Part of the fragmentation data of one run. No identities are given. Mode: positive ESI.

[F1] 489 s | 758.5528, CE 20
strong (>30%): 184.073
medium (5-30%): 185.078
weak (<5%): 756.552

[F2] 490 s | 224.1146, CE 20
strong (>30%): 84.044 138.056

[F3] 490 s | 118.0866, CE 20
strong (>30%): 118.087

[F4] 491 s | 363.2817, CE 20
strong (>30%): 118.086

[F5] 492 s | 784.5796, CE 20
strong (>30%): 184.074 782.571 784.588
medium (5-30%): 185.076

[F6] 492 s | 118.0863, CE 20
strong (>30%): 118.087

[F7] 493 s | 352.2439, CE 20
strong (>30%): 118.087
medium (5-30%): 235.166

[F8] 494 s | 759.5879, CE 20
strong (>30%): 184.074
medium (5-30%): 185.077

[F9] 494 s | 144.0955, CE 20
strong (>30%): 84.081 98.096
medium (5-30%): 102.055

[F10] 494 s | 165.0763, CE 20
strong (>30%): 69.033

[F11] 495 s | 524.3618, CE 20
strong (>30%): 104.107 184.074 522.355
medium (5-30%): 105.111 185.076 506.361

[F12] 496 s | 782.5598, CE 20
strong (>30%): 184.074 782.568

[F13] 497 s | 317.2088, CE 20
strong (>30%): 84.081 317.207

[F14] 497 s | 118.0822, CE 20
strong (>30%): 72.080

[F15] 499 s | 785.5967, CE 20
strong (>30%): 184.074 783.573 785.591
medium (5-30%): 782.569

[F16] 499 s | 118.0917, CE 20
strong (>30%): 72.081

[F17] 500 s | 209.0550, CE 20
strong (>30%): 125.036

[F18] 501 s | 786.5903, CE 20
strong (>30%): 184.074 784.584 786.601
medium (5-30%): 783.578

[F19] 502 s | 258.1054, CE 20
strong (>30%): 84.044 84.081 130.088

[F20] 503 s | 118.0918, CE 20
strong (>30%): 72.081

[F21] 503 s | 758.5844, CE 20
strong (>30%): 184.074
medium (5-30%): 185.077
weak (<5%): 756.561

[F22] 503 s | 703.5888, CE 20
strong (>30%): 184.074
medium (5-30%): 185.077 701.559

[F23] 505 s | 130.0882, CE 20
strong (>30%): 84.081
medium (5-30%): 85.084 130.087
weak (<5%): 67.054

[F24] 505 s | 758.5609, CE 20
strong (>30%): 184.074 758.570
weak (<5%): 185.078 756.563

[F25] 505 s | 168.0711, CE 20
strong (>30%): 168.070

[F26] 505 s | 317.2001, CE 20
strong (>30%): 84.081
medium (5-30%): 85.084 130.087 254.177

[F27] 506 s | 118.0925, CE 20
strong (>30%): 72.081

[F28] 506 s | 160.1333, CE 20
strong (>30%): 114.129

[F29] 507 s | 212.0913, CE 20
strong (>30%): 212.095

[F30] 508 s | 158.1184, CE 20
strong (>30%): 114.128

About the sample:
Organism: Homo sapiens
MS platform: Bruker Impact II QqTOF
Preparation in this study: Serum extracted with methanol and methyl tert-butyl ether, polar phase reconstituted in acetonitrile/water; HILIC (SeQuant ZIC-pHILIC) LC-MS/MS on Bruker Impact II QqTOF, data-dependent acquisition, positive mode.
This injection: method: HILIC; SeQuant ZIC-pHILIC Column; Bruker Impact II QqTOF; material: serum; clinical group: compensated NAFLD-related cirrhosis; chromatography: HILIC; SeQuant ZIC-pHILIC Column
Dataset: Cirrhosis-related metabolomics study
